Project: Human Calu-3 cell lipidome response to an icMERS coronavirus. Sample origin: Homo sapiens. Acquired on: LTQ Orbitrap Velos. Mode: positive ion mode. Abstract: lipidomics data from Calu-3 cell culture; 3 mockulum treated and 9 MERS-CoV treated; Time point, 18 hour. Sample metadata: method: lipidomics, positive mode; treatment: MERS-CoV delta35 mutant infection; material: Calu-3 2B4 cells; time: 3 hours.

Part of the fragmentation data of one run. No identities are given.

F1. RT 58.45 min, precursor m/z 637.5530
* 307.2790|100
* 619.6362|31
* 581.3204|22
* 305.2812|8
* 311.2669|6
* 333.3941|5
* 289.3359|5
* 313.3021|4
* 227.2150|3
* 601.6393|3

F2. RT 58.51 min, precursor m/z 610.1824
* 355.0697|100
* 221.0842|35
* 285.0094|26
* 281.0510|23
* 400.9843|18
* 149.0447|17
* 299.0616|15
* 266.9987|14
* 415.0365|10
* 239.0948|10
* 147.0655|5
* 418.9947|5
* 344.9764|4
* 326.9658|3

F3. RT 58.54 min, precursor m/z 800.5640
* 757.6393|100
* 184.0253|25
* 659.6948|15
* 677.7068|9
* 414.3570|9
* 507.4722|3

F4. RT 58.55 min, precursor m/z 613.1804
* 357.0672|100
* 358.0676|93
* 356.0701|78
* 355.0698|44
* 221.0840|37
* 149.0446|24
* 222.0844|22
* 223.0802|22
* 287.0064|22
* 286.0097|20
* 282.0510|18
* 403.9818|18
* 283.0480|18
* 281.0505|17
* 402.9820|16
* 418.0345|16
* 285.0091|13
* 300.0614|11
* 301.0585|10
* 299.0618|9
* 267.9995|9
* 401.9836|9
* 224.0819|9
* 284.0471|9
* 288.0068|9
* 417.0349|8
* 268.9961|8
* 239.0948|8
* 302.0582|7
* 266.9988|7
* 151.0408|7
* 150.0436|7
* 147.0655|7
* 240.0950|6
* 241.0912|6
* 416.0389|5

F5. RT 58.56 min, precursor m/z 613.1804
* 358.1200|100
* 357.1469|93
* 356.1140|77
* 355.1264|42
* 580.2455|14
* 596.1345|12
* 372.1229|6
* 373.2160|5
* 374.1605|5
* 222.1683|5
* 282.0848|4
* 221.0999|4
* 283.1220|4
* 284.0716|3

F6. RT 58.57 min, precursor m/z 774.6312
* 183.9982|100
* 731.5551|42
* 184.9772|19
* 633.5994|7
* 186.0090|5
* 651.6323|4
* 414.3033|4

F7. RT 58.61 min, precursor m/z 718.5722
* 184.0311|100
* 577.6443|23
* 379.3310|16
* 378.3423|9
* 380.3300|9
* 478.4149|7
* 700.6825|5
* 340.3430|4
* 563.6686|3

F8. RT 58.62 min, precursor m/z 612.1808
* 357.0670|100
* 355.0694|61
* 356.0694|37
* 221.0839|36
* 149.0446|23
* 402.9818|17
* 285.0093|17
* 281.0507|16
* 287.0060|16
* 223.0800|15
* 283.0475|13
* 417.0346|11
* 299.0609|11
* 266.9987|9
* 301.0590|9
* 239.0944|9
* 222.0841|9
* 282.0511|7
* 286.0096|7
* 268.9954|7
* 147.0655|6
* 267.9989|4
* 400.9837|4
* 401.9827|4
* 420.9917|4
* 416.0348|4
* 415.0364|4
* 151.0413|4
* 241.0903|4
* 346.9728|3
* 328.9644|3
* 300.0607|3

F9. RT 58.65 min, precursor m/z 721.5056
* 184.0320|100
* 185.0026|18
* 581.6270|14
* 580.7113|7
* 663.6363|4
* 186.1324|3

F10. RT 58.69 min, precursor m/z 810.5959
* 146.9817|100
* 627.5317|87
* 605.5504|55
* 184.0733|35
* 751.5242|28
* 810.5985|11
* 467.2534|5

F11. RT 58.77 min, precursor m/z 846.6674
* 705.6920|100
* 788.7119|75
* 787.6794|41
* 661.7700|29
* 184.0326|15
* 786.6779|9
* 659.7493|4
* 663.6142|3
* 828.8959|3

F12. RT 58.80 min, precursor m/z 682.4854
* 664.7410|100
* 665.5795|86
* 562.7626|55
* 626.5287|51
* 311.3651|44
* 266.2764|36
* 537.6793|33
* 646.6683|28
* 541.7485|26
* 212.1706|23
* 563.4933|22
* 640.5422|20
* 520.7670|20
* 558.2996|19
* 584.4570|19
* 559.5832|16
* 512.8487|14
* 422.2939|14
* 367.2981|13
* 264.1565|13
* 536.6353|13
* 426.4000|12
* 535.6373|12
* 631.8521|11
* 438.2625|10
* 323.2134|10
* 622.6406|10
* 607.1257|10
* 358.2938|10
* 396.3073|9
* 602.6683|8
* 246.2716|8
* 440.1489|8
* 185.1025|8
* 294.1911|7
* 590.7147|7

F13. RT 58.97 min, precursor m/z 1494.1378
* 747.6481|100
* 746.6555|76
* 606.6760|57
* 605.6367|40
* 748.6744|32
* 788.5090|20
* 706.7365|18
* 762.6445|17
* 607.7291|15
* 1347.8958|15
* 760.7899|13
* 720.6857|10
* 761.7708|9
* 773.7909|6
* 721.7589|6
* 945.7181|5
* 1337.8230|5
* 956.7606|4
* 971.6455|4
* 925.7448|4
* 974.6990|4
* 759.6744|4
* 749.7281|3
* 929.6013|3
* 1475.3599|3
* 932.0812|3
* 745.2555|3
* 792.2139|3

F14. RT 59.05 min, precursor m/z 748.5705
* 607.6204|100
* 183.9967|38
* 606.7354|16
* 605.6456|9
* 184.9505|9

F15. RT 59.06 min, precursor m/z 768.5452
* 605.5501|100
* 627.5314|93
* 164.0082|87
* 120.9660|51
* 184.0732|29
* 709.5142|25
* 146.9817|18
* 725.5080|16
* 563.5395|15
* 441.2375|9
* 585.5221|8
* 265.2524|5
* 443.2525|5
* 145.9977|4
* 461.2637|4
* 250.2526|4
* 645.5416|3
* 341.3044|3

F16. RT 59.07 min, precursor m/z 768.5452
* 725.6069|100
* 709.6280|71
* 627.6447|58
* 645.6572|6
* 708.8113|5
* 605.7179|4
* 163.9383|4
* 407.3705|3
* 588.6777|3

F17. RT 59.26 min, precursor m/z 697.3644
* 323.3068|100
* 680.2646|79
* 340.0167|25
* 305.3182|16
* 678.9591|4

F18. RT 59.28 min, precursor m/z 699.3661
* 682.2127|100
* 323.3336|53
* 325.3295|34
* 324.2993|28
* 342.0536|14
* 305.3510|11
* 339.9572|9
* 680.6904|4
* 341.0757|4

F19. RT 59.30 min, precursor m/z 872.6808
* 814.7224|100
* 731.7305|85
* 813.7228|74
* 309.3173|68
* 687.7730|61
* 854.8951|32
* 790.7048|31
* 812.4745|29
* 855.7181|22
* 771.6673|17
* 673.6143|16
* 588.4015|11
* 464.4482|10
* 774.8383|10
* 184.0620|9
* 490.5198|7
* 492.4470|7
* 854.0397|7
* 842.8970|7
* 353.3745|6
* 732.5509|5
* 221.9905|5
* 506.3558|4
* 786.6442|4
* 308.3539|4
* 651.7752|4
* 501.0808|4
* 661.7352|4
* 625.3417|4
* 589.2290|4
* 810.6989|4
* 532.4527|4
* 760.9626|4
* 715.8438|4
* 837.8845|4
* 496.9407|4

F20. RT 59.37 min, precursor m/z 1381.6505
* 836.7512|100
* 1321.2960|98
* 1363.0063|85
* 1363.9645|79
* 586.7394|70
* 702.4393|46
* 592.4744|46
* 602.4536|35
* 810.9044|33
* 778.7092|28
* 1278.2163|27
* 1219.0444|27
* 773.5089|26
* 505.4467|26
* 552.5868|24
* 1015.8590|21
* 1257.0482|21
* 814.6154|20
* 933.6504|19
* 815.9028|19
* 511.6614|17
* 1345.6023|16
* 588.5316|14
* 1021.2963|13
* 1310.2781|11

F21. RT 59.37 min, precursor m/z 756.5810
* 364.2922|100
* 365.2950|64
* 363.2892|53
* 697.5155|20
* 393.2955|16
* 184.0730|12
* 392.2937|11
* 392.3196|11
* 394.2977|10
* 146.9816|10
* 551.5457|6
* 756.5902|6
* 391.3201|5
* 615.5704|5
* 95.0852|4
* 573.4739|4
* 295.3184|4
* 294.3154|3

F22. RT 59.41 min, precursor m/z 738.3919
* 695.5703|100
* 400.3967|7
* 378.3569|5
* 294.2588|5
* 597.5552|4
* 575.5792|4

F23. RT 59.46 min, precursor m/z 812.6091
* 752.6771|100
* 753.5502|29
* 628.6685|14
* 751.9266|14
* 629.6714|5
* 184.0230|4
* 627.7117|3

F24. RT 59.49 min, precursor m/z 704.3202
* 184.0730|100
* 340.2927|12
* 339.2887|11
* 341.2982|6
* 330.9009|5
* 227.0031|5
* 142.9604|4
* 279.1854|4
* 585.5059|4
* 291.9109|4
* 507.8583|4
* 206.8627|4

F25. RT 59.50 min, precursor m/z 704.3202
* 563.6508|100
* 365.3222|75
* 364.3291|70
* 184.0898|63
* 366.3487|41
* 686.7676|34
* 685.6663|22
* 339.4056|15
* 340.3966|14
* 392.3723|8
* 378.3605|6
* 644.0340|4
* 695.5173|4
* 184.9998|3
* 685.0659|3

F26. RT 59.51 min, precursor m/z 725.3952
* 601.6127|100
* 364.2720|97
* 681.6072|95
* 627.6026|91
* 365.3035|67
* 600.6339|47
* 682.6819|44
* 707.7482|33
* 666.6182|33
* 362.3122|25
* 361.2971|25
* 386.2913|18
* 706.6415|14
* 578.7236|12
* 605.6230|10
* 579.6747|9
* 584.7016|7
* 708.6359|6
* 599.7222|5
* 459.3500|4
* 163.9754|4
* 484.3260|4
* 561.5394|4
* 602.5887|3
* 387.4080|3

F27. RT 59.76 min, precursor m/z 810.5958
* 146.9816|100
* 627.5312|86
* 605.5500|53
* 184.0731|35
* 751.5230|27
* 810.6019|10
* 467.2535|5

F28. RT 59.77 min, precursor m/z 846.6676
* 184.0731|100
* 705.5710|14
* 661.6146|11
* 787.5540|5
* 164.0089|3
* 146.9824|3

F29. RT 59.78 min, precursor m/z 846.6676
* 661.6276|100
* 705.5767|16
* 787.6481|15
* 788.8206|13
* 803.4901|8
* 183.9800|5
* 786.6991|3

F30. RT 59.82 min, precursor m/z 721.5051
* 184.0731|100
* 371.0464|29
* 185.0766|21
* 372.0494|10
* 186.0777|5

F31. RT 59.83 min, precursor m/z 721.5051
* 183.9868|100
* 371.0132|99
* 372.0210|32
* 185.0099|25
* 364.3506|8
* 705.5370|7
* 704.7040|6
* 581.5461|4
* 186.0570|4
* 598.6690|4
* 663.5697|3
* 624.6918|3

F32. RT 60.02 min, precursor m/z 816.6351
* 183.9325|100
* 631.5907|26
* 184.9426|25
* 757.5912|14
* 816.6439|12
* 185.9691|10
* 773.5886|5
* 693.4822|3

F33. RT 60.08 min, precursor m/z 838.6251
* 779.6297|100
* 653.6214|95
* 183.9925|72
* 778.7590|18
* 655.6376|14
* 780.6755|7
* 654.6083|4
* 791.6869|3

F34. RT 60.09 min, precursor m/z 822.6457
* 681.6162|100
* 183.9574|42
* 763.6130|18
* 762.5978|6

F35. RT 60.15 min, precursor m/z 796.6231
* 655.6847|100
* 183.9909|84
* 736.6521|35
* 737.6358|30
* 654.7739|5
* 752.5939|4
* 528.4260|4
* 753.6489|3

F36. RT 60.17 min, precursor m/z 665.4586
* 553.3341|100
* 552.3311|49
* 609.3966|37
* 497.2711|21
* 496.2681|15
* 608.3939|9
* 551.3273|6
* 665.4560|4
* 495.2650|3

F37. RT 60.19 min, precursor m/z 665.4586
* 609.4987|100
* 566.6659|23
* 608.5764|22
* 553.4371|9
* 565.6625|4
* 552.4163|4

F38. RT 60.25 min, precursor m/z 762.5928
* 184.0110|100
* 294.3138|12
* 185.0012|12
* 621.6808|6

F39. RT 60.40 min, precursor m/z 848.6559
* 848.6579|100
* 184.0732|15

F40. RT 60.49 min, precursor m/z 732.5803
* 184.0731|100
* 368.3238|69
* 340.2924|48
* 369.3264|45
* 367.3203|38
* 339.2890|32
* 341.2952|30
* 365.2639|11
* 393.2956|8
* 364.2607|7
* 366.2667|6
* 267.2874|5
* 266.2840|5
* 394.2979|5
* 95.0851|5
* 392.2914|4
* 97.1008|4
* 295.3174|3
* 109.1008|3
* 135.1167|3
